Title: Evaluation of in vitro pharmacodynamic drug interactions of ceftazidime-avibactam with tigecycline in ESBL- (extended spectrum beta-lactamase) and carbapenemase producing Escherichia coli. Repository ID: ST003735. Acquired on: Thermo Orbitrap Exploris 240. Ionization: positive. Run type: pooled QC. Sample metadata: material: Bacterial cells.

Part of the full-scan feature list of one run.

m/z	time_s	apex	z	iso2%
297.0822	42	5.7e6	1	14
429.0885	42	4.2e6	1	-
463.1303	42	4.1e6	1	22
593.1571	42	3.3e6	1	25
485.2895	42	2.8e6	1	12
356.0686	42	2.7e6	1	13
224.0630	42	2.6e6	-	-
299.0614	42	2.5e6	-	-
357.0665	42	2.1e6	1	-
281.0507	42	1.9e6	-	-
149.0447	42	1.7e6	-	-
502.3159	42	1.7e6	1	-
418.2433	42	1.5e6	1	-
248.0587	42	1.4e6	-	-
506.2955	42	1.4e6	1	-
61.5755	42	1.3e6	-	-
480.1568	42	9.7e5	-	-
298.0812	42	8.9e5	-	-
69.9109	42	8.8e5	-	-
389.1117	42	8.7e5	1	-
404.2277	42	8.5e5	-	-
464.3579	42	8.3e5	-	-
375.0945	42	7.8e5	-	-
672.5251	42	7.4e5	1	-
518.2959	42	7.1e5	-	-
658.4733	42	7.1e5	-	-
399.2504	42	7.0e5	-	-
73.0455	42	6.9e5	-	-
492.2801	42	6.8e5	-	-
391.3415	42	6.7e5	-	-
508.3839	42	6.7e5	-	-
688.1603	42	6.7e5	1	-
577.1253	42	6.6e5	1	34
716.5510	42	6.3e5	-	-
570.4205	42	6.2e5	-	-
685.1860	42	6.1e5	-	-
315.0927	42	5.8e5	-	-
708.2061	42	5.8e5	1	-
369.1906	42	5.7e5	-	-
434.2746	42	5.6e5	-	-
322.0774	42	5.4e5	-	-
702.5350	42	5.3e5	-	-
612.5042	42	5.2e5	-	-
420.3318	42	5.1e5	-	-
468.3891	43	3.5e6	1	-
512.4153	43	3.3e6	1	-
424.3632	43	3.2e6	1	-
406.2433	43	2.8e6	-	-
556.4414	43	2.8e6	1	-
600.4675	43	2.5e6	1	-
482.4048	43	1.9e6	1	-
503.1071	43	1.8e6	1	26
526.4309	43	1.7e6	1	-
496.4205	43	1.7e6	1	-
540.4465	43	1.7e6	1	-
644.4935	43	1.5e6	-	-
570.4570	43	1.4e6	1	-
584.4725	43	1.4e6	1	-
452.3943	43	1.4e6	1	-
688.5194	43	1.4e6	1	-
363.3102	43	1.4e6	-	-
438.3786	43	1.3e6	-	-
628.4985	43	1.3e6	-	-
380.3369	43	1.3e6	-	-
614.4830	43	1.1e6	1	-
408.3682	43	1.0e6	-	-
269.1382	43	9.9e5	-	-
167.0553	43	9.4e5	-	-
357.1906	43	9.3e5	-	-
732.5454	43	8.5e5	-	-
440.3579	43	7.6e5	-	-
658.5088	43	7.4e5	1	-
394.3525	43	6.0e5	-	-
225.0427	43	5.9e5	-	-
228.4159	43	5.9e5	-	-
526.3950	43	5.8e5	-	-
614.4464	43	5.4e5	-	-
684.2020	43	5.2e5	1	-
319.2840	43	5.1e5	-	-
438.3423	43	5.0e5	-	-
642.2095	44	2.2e6	1	31
78.0241	44	2.2e6	-	-
610.1834	44	1.0e6	-	-
504.3233	44	8.6e5	-	-
241.1434	44	7.2e5	-	-
760.1995	44	7.0e5	1	41
484.3841	44	5.8e5	-	-
680.4793	45	4.8e6	1	11
415.2113	45	4.1e6	1	-
338.3415	45	2.4e6	1	-
280.2632	45	2.3e6	1	-
686.1815	45	2.0e6	1	29
716.2282	45	1.7e6	1	41
667.1757	45	1.6e6	1	45
536.1648	45	1.4e6	1	-
86.2485	45	9.4e5	-	-
431.0849	45	8.3e5	-	-
614.1626	45	7.9e5	-	-
762.1787	45	6.8e5	-	-
78.1352	45	6.4e5	-	-
790.2467	45	6.2e5	1	70
387.1929	46	3.0e6	1	-
268.2269	46	1.9e6	1	-
228.1956	46	8.9e5	-	-
334.2350	46	7.7e5	-	-
382.2798	46	5.6e5	-	-
294.2425	47	2.8e6	1	-
298.2738	47	1.8e6	1	-
310.2375	47	1.3e6	-	-
312.2531	47	1.2e6	1	-
741.1941	47	8.8e5	1	44
432.2379	47	8.4e5	-	-
316.2843	47	8.1e5	-	-
336.2508	47	6.5e5	-	-
296.2581	48	5.1e6	1	-
298.3466	48	1.9e6	-	-
299.2327	48	1.7e6	-	-
368.4247	48	1.6e6	-	-
333.2170	48	1.4e6	-	-
292.2269	48	1.3e6	1	-
284.3310	48	1.3e6	-	-
347.2327	48	1.2e6	-	-
313.2483	48	1.0e6	-	-
314.2688	48	1.0e6	-	-
344.2428	48	8.3e5	-	-
341.2069	48	7.5e5	-	-
252.2320	48	6.7e5	-	-
350.2300	48	5.7e5	-	-
270.3154	48	5.6e5	-	-
270.2425	48	5.1e5	-	-
340.2228	49	4.9e6	1	9
327.1912	49	1.4e6	-	-
278.2476	49	1.1e6	-	-
359.2176	49	1.1e6	-	-
200.1644	49	1.0e6	-	-
332.2794	49	9.9e5	-	-
181.1334	49	9.5e5	-	-
226.1800	49	9.2e5	-	-
330.2637	49	8.5e5	-	-
186.1487	49	6.8e5	-	-
380.2542	49	6.6e5	-	-
308.2218	49	5.4e5	-	-
172.1331	49	5.2e5	-	-
354.2386	50	2.6e6	1	-
305.1857	50	2.4e6	-	-
158.1174	50	2.3e6	-	-
368.2541	50	1.7e6	-	-
261.1596	50	1.6e6	-	-
301.2119	50	1.1e6	-	-
425.2755	50	1.0e6	-	-
358.3677	50	8.7e5	-	-
132.1017	51	6.2e6	-	-
213.1596	51	4.8e6	-	-
118.0861	51	4.6e6	-	-
489.3066	51	3.9e6	-	-
392.2541	51	3.8e6	-	-
257.1858	51	3.3e6	1	-
782.5372	51	3.2e6	1	-
459.2598	51	2.8e6	1	-
685.4494	51	2.6e6	-	-
471.2810	51	2.3e6	1	-
784.5537	51	2.3e6	-	-
376.2227	51	2.3e6	1	-
399.2600	51	2.2e6	1	-
768.5217	51	2.1e6	1	-
505.3016	51	2.0e6	-	-
683.4327	51	2.0e6	1	-
596.3398	51	2.0e6	-	-
683.4693	51	1.7e6	-	-
371.1811	51	1.6e6	-	-
388.2540	51	1.5e6	-	-
540.3220	51	1.5e6	-	-
193.1697	51	1.4e6	-	-
457.2655	51	1.3e6	-	-
423.2600	51	1.3e6	-	-
683.3716	51	1.3e6	-	-
471.3017	51	1.2e6	-	-
525.3027	51	1.1e6	-	-
780.5213	51	1.1e6	-	-
669.4173	51	1.1e6	-	-
283.1749	51	9.4e5	-	-
390.2022	51	9.4e5	-	-
385.2807	51	9.3e5	-	-
471.2922	51	9.1e5	-	-
183.1490	51	8.5e5	-	-
879.4552	51	8.4e5	-	-
408.2490	51	8.3e5	-	-
274.2739	51	8.2e5	-	-
443.2498	51	8.0e5	-	-
437.2360	51	7.9e5	-	-
770.5378	51	7.5e5	-	-
381.2134	51	7.1e5	-	-
443.2863	51	7.1e5	-	-
481.2618	51	6.9e5	-	-
782.5028	51	6.7e5	-	-
417.2164	51	6.5e5	-	-
144.1017	51	6.3e5	-	-
474.2792	51	6.0e5	-	-
300.2015	51	5.7e5	-	-
697.4485	51	5.4e5	-	-
